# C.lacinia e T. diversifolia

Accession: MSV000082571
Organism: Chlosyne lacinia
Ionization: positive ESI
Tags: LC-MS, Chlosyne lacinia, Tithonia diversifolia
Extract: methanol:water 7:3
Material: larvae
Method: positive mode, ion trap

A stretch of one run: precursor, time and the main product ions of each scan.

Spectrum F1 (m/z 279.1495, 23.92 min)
149.0959 44
201.1047 10
205.1838 21
217.1170 7
219.1367 100
260.2731 7

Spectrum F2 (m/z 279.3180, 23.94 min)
149.1179 77
201.1526 21
205.1122 26
208.1483 7
219.1326 100

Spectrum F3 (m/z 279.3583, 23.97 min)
149.1280 41
201.0792 35
205.1653 18
219.1285 100
261.1416 7

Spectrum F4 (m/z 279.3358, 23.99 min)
149.1270 59
191.1171 4
201.1539 21
205.0716 32
219.1321 100
233.1793 4
261.1227 5
261.3267 4
270.1171 9

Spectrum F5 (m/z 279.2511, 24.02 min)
149.1271 26
201.1602 14
205.1232 13
219.1330 100
221.2787 7
233.0857 6
261.2399 6

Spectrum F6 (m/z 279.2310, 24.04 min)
149.1008 41
182.9608 5
201.1712 27
205.1054 33
219.1242 100
261.1794 4

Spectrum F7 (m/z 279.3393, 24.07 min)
149.1130 51
201.0936 12
205.0970 19
219.1193 100
220.1794 4
243.2106 5
261.2653 5

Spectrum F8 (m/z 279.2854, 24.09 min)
149.1475 19
201.1048 13
204.9973 7
205.2057 15
219.1068 100

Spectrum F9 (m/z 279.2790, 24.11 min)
149.1125 44
162.8982 8
201.1244 21
205.0937 20
219.1356 100
243.1836 16
261.2294 5

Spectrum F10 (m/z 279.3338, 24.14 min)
149.1584 34
201.1329 14
205.1364 34
219.1438 100

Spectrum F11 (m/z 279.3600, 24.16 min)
149.1083 27
201.0968 20
205.1740 18
219.0986 100

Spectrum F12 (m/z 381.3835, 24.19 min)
169.2164 17
173.1797 19
181.2016 27
187.2198 24
189.1565 15
197.1774 58
199.1695 22
201.1639 28
205.2330 14
215.1935 64
225.1483 77
243.1714 100
247.1704 17
257.0988 15
261.1873 92
275.1792 57
279.0991 21
293.2263 17

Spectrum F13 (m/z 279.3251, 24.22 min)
149.1729 44
201.1892 9
205.1146 20
219.1280 100
251.1508 4

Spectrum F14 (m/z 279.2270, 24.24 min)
149.1510 34
201.0687 21
205.1599 23
219.1416 100
223.1170 5

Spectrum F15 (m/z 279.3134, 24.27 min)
149.0902 37
201.1393 22
205.0936 13
219.1340 100

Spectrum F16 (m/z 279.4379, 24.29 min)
149.0617 30
201.1035 22
204.8538 4
205.1522 24
219.1501 100

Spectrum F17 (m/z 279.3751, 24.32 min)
149.1227 50
201.0894 45
205.0670 20
219.1123 100

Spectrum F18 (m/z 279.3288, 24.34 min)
149.1123 29
201.1054 16
205.1193 17
219.1286 100

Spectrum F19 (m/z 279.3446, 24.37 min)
149.1030 25
201.0850 14
205.0441 14
219.1085 100

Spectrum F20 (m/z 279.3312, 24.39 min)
149.1153 35
201.1071 18
205.1027 14
219.1165 100

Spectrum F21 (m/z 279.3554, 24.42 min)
149.1223 69
173.1794 12
201.1129 20
205.1812 30
219.0873 100
219.2674 30
221.1794 6
223.1555 6
242.9936 5
243.2775 6
261.1625 11

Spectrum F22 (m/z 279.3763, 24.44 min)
149.1250 47
201.0787 12
205.0768 12
219.1432 100
260.2733 5
261.3151 9

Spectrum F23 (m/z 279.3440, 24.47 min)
149.1228 43
154.1481 6
197.2107 6
200.8844 4
201.2055 12
205.1764 21
219.1356 100
240.1794 6
243.2853 16
244.3045 5
261.2606 13

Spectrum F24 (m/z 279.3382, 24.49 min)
149.1136 26
177.2013 6
201.1538 16
205.0934 25
205.2531 4
219.1245 100
243.2868 18
261.2571 31

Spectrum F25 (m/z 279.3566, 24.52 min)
149.0781 48
150.1794 10
191.1625 19
201.1204 21
205.1220 34
217.2332 10
219.1047 100
243.2962 51
261.2855 53
262.3234 11

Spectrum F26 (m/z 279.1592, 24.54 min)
117.0465 5
149.1418 66
187.2172 5
193.2107 13
197.1792 7
201.0902 14
202.2104 4
205.1323 32
219.1157 100
233.2109 6
243.2873 43
251.2418 7
261.2921 87
262.2762 16

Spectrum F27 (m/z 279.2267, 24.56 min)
125.1166 4
149.1703 32
173.1173 7
177.2051 13
187.2227 11
191.2421 12
201.1000 23
205.2151 21
215.1675 15
219.1042 100
220.0856 5
244.2723 6
261.2500 32

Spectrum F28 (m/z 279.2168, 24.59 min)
149.1035 31
201.1114 25
205.1234 20
219.1623 100
222.2664 11

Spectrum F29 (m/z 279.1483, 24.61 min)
149.1555 49
163.2014 7
187.1648 4
201.1523 17
205.1297 21
219.1157 100
243.3046 24
261.2219 20
262.2963 6

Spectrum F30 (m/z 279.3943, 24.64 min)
149.1182 32
161.1171 8
201.1771 18
205.1151 17
219.1225 100
243.2838 12
261.2803 6

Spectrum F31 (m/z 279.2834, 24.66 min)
149.1156 37
191.0569 9
201.1020 19
205.1544 48
219.1565 100
243.2117 13
261.2726 4

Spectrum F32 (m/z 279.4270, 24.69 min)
149.1469 35
201.1211 18
203.8041 4
205.0817 28
219.1438 100

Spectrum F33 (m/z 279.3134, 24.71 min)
149.0932 32
201.1429 25
205.0291 16
205.2062 7
219.1080 100
260.1615 9

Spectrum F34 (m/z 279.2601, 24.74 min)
149.1369 55
191.1366 4
201.1318 17
205.1336 20
219.1157 100

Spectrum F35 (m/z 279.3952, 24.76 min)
149.1239 15
201.1044 8
205.1457 13
219.1407 100

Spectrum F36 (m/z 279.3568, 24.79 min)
149.1008 51
201.1319 13
205.1704 6
219.1530 100
261.2105 4

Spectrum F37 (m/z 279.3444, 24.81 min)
149.1225 23
201.1021 11
205.0939 13
219.1436 100
237.2418 5

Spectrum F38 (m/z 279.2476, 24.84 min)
149.1273 36
200.9495 7
201.1715 8
205.1496 9
219.1286 100
223.1643 11
261.2367 4

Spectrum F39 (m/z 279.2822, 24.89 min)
149.1310 28
201.1557 22
205.1365 10
219.1077 100

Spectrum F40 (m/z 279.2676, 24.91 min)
149.0977 21
201.1094 7
204.8006 4
205.1318 20
219.1170 100
223.1609 4
261.2418 5

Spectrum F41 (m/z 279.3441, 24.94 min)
149.1171 32
201.0838 12
205.1471 23
219.1240 100
227.2110 6

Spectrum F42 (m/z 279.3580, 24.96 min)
149.1091 27
191.1630 5
201.1522 35
205.2090 11
219.1191 100
261.1874 5

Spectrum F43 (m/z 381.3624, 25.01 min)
159.1655 12
181.1898 32
187.2068 13
197.1339 24
199.2434 11
201.1600 18
203.0434 8
205.1393 10
215.2012 53
217.2213 9
219.1481 9
225.1712 45
233.1742 9
243.1626 100
261.1976 59
275.1879 26
293.2509 32
363.3154 10

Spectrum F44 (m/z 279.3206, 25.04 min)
149.0919 28
201.1577 27
205.1711 26
219.1187 100
233.0232 6

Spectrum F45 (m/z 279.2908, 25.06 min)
149.1104 39
201.1511 19
205.0948 11
219.1098 100
261.0548 6

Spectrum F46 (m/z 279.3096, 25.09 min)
149.1413 30
167.0502 5
201.1009 12
204.9771 4
219.1049 100

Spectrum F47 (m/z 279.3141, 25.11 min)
149.0975 37
201.1215 16
205.0451 20
219.1341 100
250.3044 6

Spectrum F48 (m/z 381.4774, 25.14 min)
149.0535 17
159.1797 15
161.1239 20
173.2116 22
183.1476 35
193.1268 24
197.1113 74
201.0904 33
205.1781 16
215.2054 83
225.1300 89
233.1962 25
243.1935 100
247.2796 27
261.2379 97
275.2050 44
279.1528 25
293.2078 36

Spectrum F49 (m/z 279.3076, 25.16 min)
149.1556 37
201.1171 22
205.0938 19
215.1436 7
219.1181 100

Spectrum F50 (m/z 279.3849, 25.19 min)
149.1567 30
165.0856 5
199.2422 5
201.1272 40
204.9827 11
205.2343 4
219.1323 100

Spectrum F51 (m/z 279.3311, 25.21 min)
149.1079 28
149.8672 5
201.1521 21
205.1054 11
219.1393 100

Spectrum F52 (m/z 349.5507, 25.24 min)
165.1202 6
175.2184 7
193.2175 11
197.1325 9
201.1727 5
205.1169 5
225.2200 5
233.2082 7
243.1796 23
251.2696 8
261.2026 20
263.3263 5
279.1146 13
281.2939 13
287.3358 5
293.3098 32
294.2417 6
331.3567 100

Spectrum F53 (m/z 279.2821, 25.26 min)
149.0974 32
201.0937 17
205.1326 13
219.1341 100
243.1452 6

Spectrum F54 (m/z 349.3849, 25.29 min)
147.1724 13
167.1931 13
177.1848 9
179.2095 100
215.1965 21
217.1459 5
233.2295 15
239.1483 7
243.1254 23
247.2334 6
261.2019 17
263.2798 11
279.1550 6
281.3147 12
289.3039 11
293.3140 94
303.2968 19
331.3637 70

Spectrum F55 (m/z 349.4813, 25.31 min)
147.1068 7
161.1277 11
179.2293 60
185.1630 6
193.1817 8
199.1754 7
215.1544 8
231.1858 6
243.1735 22
261.1548 20
263.2781 14
275.2859 15
279.2638 13
281.2823 8
289.3139 16
293.3131 92
303.3173 10
331.3443 100

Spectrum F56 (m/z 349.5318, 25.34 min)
119.1475 16
135.1413 8
173.1674 16
179.2206 63
197.1793 8
215.2371 14
225.1493 8
227.2108 7
243.1929 15
261.1869 20
263.2943 17
275.2868 26
283.1173 7
289.3147 16
293.2479 78
303.3352 10
313.3035 11
331.3497 100

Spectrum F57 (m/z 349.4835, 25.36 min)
137.1633 6
167.2192 9
173.1563 14
201.1601 8
215.1741 25
225.1591 7
243.2243 29
247.2725 7
261.1904 40
263.2935 30
273.2530 7
275.2083 20
279.2272 9
293.3074 100
294.3075 6
303.2380 34
307.2881 11
331.3675 93

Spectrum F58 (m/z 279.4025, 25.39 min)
149.1555 49
201.1572 22
205.1261 13
219.1485 100

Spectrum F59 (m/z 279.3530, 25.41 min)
149.1429 55
167.0859 4
201.1494 21
205.1088 20
219.1223 100
251.2260 14

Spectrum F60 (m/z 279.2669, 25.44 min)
149.0912 29
201.0840 16
205.1144 8
219.1460 100

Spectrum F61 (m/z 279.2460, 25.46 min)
149.1051 25
187.1798 7
201.1253 15
205.1270 13
219.0892 100

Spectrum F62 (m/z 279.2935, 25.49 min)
149.1351 39
201.1207 13
205.1211 16
219.1343 100

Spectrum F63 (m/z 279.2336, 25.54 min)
149.0900 39
201.1078 16
205.1156 29
219.1245 100

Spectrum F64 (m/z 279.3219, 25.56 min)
149.1367 77
165.0710 5
201.1125 21
205.1776 29
219.1335 100
242.0544 5
261.2284 5

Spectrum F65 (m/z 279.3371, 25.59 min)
149.1212 36
201.0963 25
205.1645 24
219.1198 100

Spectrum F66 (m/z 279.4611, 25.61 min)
149.1101 14
201.0999 20
205.0784 10
219.1007 100

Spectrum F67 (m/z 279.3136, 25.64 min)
148.9233 13
149.1786 14
201.0846 25
205.1466 23
219.1325 100
222.1484 4
262.2419 7

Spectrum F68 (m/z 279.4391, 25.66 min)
149.0831 18
201.1225 14
205.0977 11
219.1311 100

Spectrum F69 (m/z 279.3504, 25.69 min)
149.0941 28
201.0979 10
205.1195 12
219.1240 100

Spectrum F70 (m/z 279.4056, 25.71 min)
149.1381 18
201.1211 9
205.1034 12
219.1215 100
243.1525 5

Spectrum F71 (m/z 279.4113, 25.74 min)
149.0713 28
201.1232 17
205.1618 21
219.1162 100

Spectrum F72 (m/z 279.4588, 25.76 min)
149.1356 40
201.1464 26
205.1280 5
219.1125 100

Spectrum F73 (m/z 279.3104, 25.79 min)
149.1119 22
201.0833 21
204.9050 10
205.1700 11
219.1265 100

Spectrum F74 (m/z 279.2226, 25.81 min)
149.0885 35
163.2109 5
179.1698 5
201.1147 19
205.1077 15
219.1555 100
223.1293 6
256.0856 5
